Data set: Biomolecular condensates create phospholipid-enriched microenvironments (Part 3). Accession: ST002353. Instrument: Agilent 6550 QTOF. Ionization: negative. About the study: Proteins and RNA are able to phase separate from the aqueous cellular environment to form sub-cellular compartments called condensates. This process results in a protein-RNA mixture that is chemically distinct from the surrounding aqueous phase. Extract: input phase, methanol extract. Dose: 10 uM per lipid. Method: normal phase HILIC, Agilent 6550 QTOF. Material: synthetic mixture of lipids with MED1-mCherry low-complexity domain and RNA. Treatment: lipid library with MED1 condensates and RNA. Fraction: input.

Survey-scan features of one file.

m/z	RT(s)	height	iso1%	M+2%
127.076	486	7.2e4	-	-
133.015	493	4.7e6	4	1
115.004	493	1.7e5	-	-
236.989	493	1.1e5	14	11
288.950	498	4.6e4	-	-
88.988	499	3.7e5	-	-
255.233	499	2.1e5	-	-
147.030	499	9.2e4	-	-
269.248	499	4.5e4	20	-
319.115	500	2.9e5	12	-
272.089	500	2.5e5	-	-
370.868	500	4.6e4	26	23
283.264	501	2.2e5	19	-
176.057	501	1.2e5	8	-
227.202	501	6.8e4	-	-
190.036	503	1.1e6	7	2
172.026	503	4.1e4	-	-
288.003	507	6.5e4	15	-
389.051	508	2.8e6	11	6
117.020	508	1.3e5	6	-
370.055	508	5.4e4	-	-
467.027	509	6.3e4	25	-
792.575	510	9.3e4	45	13
830.521	510	5.2e4	47	17
194.927	512	2.3e5	-	-
174.938	513	2.4e6	-	-
175.938	513	1.4e5	-	-
196.977	513	4.5e4	-	-
96.961	514	3.8e6	-	-
176.935	514	1.9e5	-	-
98.957	514	1.6e5	-	-
178.072	514	1.2e5	-	-
417.072	514	4.3e4	28	-
270.925	515	9.6e4	14	19
329.029	515	9.0e4	-	-
99.009	517	5.1e4	-	-
231.062	517	4.8e4	15	-
155.002	519	2.5e5	-	-
438.013	522	7.9e4	21	15
420.003	522	5.0e4	26	-
360.036	523	2.6e6	10	6
361.994	524	1.4e5	23	7
525.142	525	5.2e4	-	-
262.069	526	9.4e6	9	2
340.045	526	1.0e5	18	-
322.035	526	7.7e4	-	-
218.079	527	3.3e5	9	-
187.072	527	6.4e4	-	-
718.396	528	1.3e5	36	13
441.249	528	6.0e4	44	-
130.945	529	8.4e4	-	-
455.757	529	5.7e4	49	-
61.988	529	4.3e4	-	-
159.067	529	4.0e4	-	-
680.451	530	6.5e5	37	8
223.134	530	2.9e5	15	-
239.129	530	6.5e4	-	-
233.155	531	2.1e5	-	-
115.921	531	1.2e5	-	-
100.934	532	5.3e4	-	-
88.040	532	5.0e4	-	-
132.031	534	7.6e5	6	1
203.068	534	1.6e5	-	-
241.144	534	1.0e5	-	-
241.217	535	4.0e4	-	-
59.014	536	1.8e6	2	-
351.220	536	4.6e4	-	-
132.924	536	4.2e4	-	-
252.015	537	5.9e4	-	-
131.035	539	7.2e4	-	-
352.997	540	3.0e5	16	61
356.993	540	1.2e5	-	-
229.046	540	6.3e4	-	-
145.046	541	6.7e4	-	-
252.915	544	2.4e5	-	-
347.004	546	1.3e6	14	39
695.013	546	6.3e4	34	85
368.989	546	5.8e4	-	-
172.999	548	1.8e5	14	-
194.906	548	1.2e5	-	-
350.998	548	8.5e4	-	-
335.048	548	4.2e5	13	3
173.997	548	7.9e4	18	-
315.042	549	4.0e5	13	-
542.950	549	5.0e4	26	49
340.001	550	1.5e5	28	-
343.995	550	1.4e5	19	-
373.010	550	4.8e4	-	-
172.958	551	1.9e5	-	-
319.115	552	6.5e5	13	3
243.088	552	2.4e5	12	-
344.041	552	5.1e4	-	-
336.898	552	4.4e4	-	-
232.925	553	5.4e5	-	-
309.171	553	4.8e5	19	6
292.892	553	2.6e5	-	-
310.902	553	2.1e5	21	16
293.176	553	1.8e5	19	-
292.946	553	1.4e5	17	14
170.082	553	1.3e5	-	-
116.928	553	1.2e5	-	-
246.940	553	1.2e5	-	-
233.925	553	8.8e4	-	-
185.082	553	7.8e4	-	-
370.868	553	7.6e4	26	22
323.187	553	7.4e4	24	31
483.135	553	6.8e4	27	14
405.158	553	6.4e4	24	-
379.252	553	5.5e4	-	-
293.891	553	5.3e4	-	-
277.181	553	5.0e4	-	-
208.935	553	4.6e4	-	-
331.027	553	4.5e4	-	-
294.890	553	4.3e4	-	-
145.040	553	4.0e4	-	-
157.062	554	1.3e5	7	-
330.094	554	1.1e5	15	-
234.922	554	8.4e4	-	-
327.081	558	8.7e4	-	-
351.998	558	5.8e4	-	-
289.115	559	6.6e4	-	-
403.067	561	6.7e5	13	-
383.076	561	2.0e5	18	-
653.108	561	4.3e4	-	-
405.025	562	3.4e5	25	8
365.064	562	4.6e4	-	-
633.186	563	9.4e4	-	-
305.101	564	2.3e7	18	3
611.205	564	4.8e5	25	6
273.073	564	2.4e5	12	-
303.198	564	5.7e4	-	-
191.020	565	2.4e5	-	-
568.325	566	2.7e5	28	-
814.410	566	1.2e5	43	-
589.160	568	4.1e4	-	-
359.040	571	1.9e5	16	-
261.074	572	6.8e6	-	-
263.077	572	1.3e5	-	-
360.999	572	5.3e4	-	-
339.049	573	6.7e4	-	-
321.037	573	4.6e4	-	-
203.068	575	5.2e4	-	-
389.050	577	1.5e5	-	-
310.902	577	6.9e4	-	-
344.001	577	4.0e4	-	-
619.171	577	3.9e4	-	-
145.039	578	1.0e5	-	-
292.892	578	8.4e4	-	-
605.155	578	5.3e4	-	-
313.064	578	4.5e4	-	-
252.015	578	4.0e4	-	-
291.085	580	7.8e6	10	-
369.060	580	4.9e4	-	-
391.010	581	4.9e4	-	-
604.177	582	7.6e4	-	-
388.067	585	2.5e5	-	-
312.081	585	4.1e4	-	-
603.187	586	1.5e5	-	-
290.101	587	1.8e7	-	-
581.206	587	3.6e5	25	-
390.026	587	1.2e5	-	-
368.076	587	9.7e4	-	-
246.109	587	6.7e4	-	-
215.068	591	1.4e6	8	1
314.994	591	5.9e4	-	-
634.126	591	5.1e4	-	-
635.113	592	4.6e4	-	-
343.021	593	8.9e4	-	-
390.067	593	4.1e4	-	-
344.006	594	1.1e5	16	-
307.080	596	2.7e6	12	2
157.098	596	1.0e5	-	-
405.070	597	1.6e5	14	-
176.943	597	1.3e5	-	-
233.078	597	1.2e5	-	-
385.055	597	7.5e4	-	-
201.088	597	7.2e4	-	-
98.965	597	4.4e4	-	-
292.892	600	8.7e4	-	-
315.041	601	1.4e5	15	-
335.047	601	1.2e5	-	-
194.906	601	8.8e4	-	-
310.902	601	6.9e4	-	-
340.001	602	5.7e4	37	-
313.064	605	5.7e4	-	-
389.051	607	3.0e5	14	19
351.050	607	1.8e5	16	-
369.060	607	1.6e5	18	-
391.009	608	1.9e5	23	-
554.346	609	1.4e5	30	-
392.705	610	1.4e5	43	-
786.415	611	7.8e4	36	-
1078.506	611	7.3e4	53	-
238.892	616	9.2e4	-	-
605.146	617	5.8e5	36	20
313.054	617	3.2e5	24	19
919.207	617	6.7e4	60	-
115.921	623	4.9e4	-	-
241.144	623	4.1e4	-	-
392.010	623	3.9e4	-	-
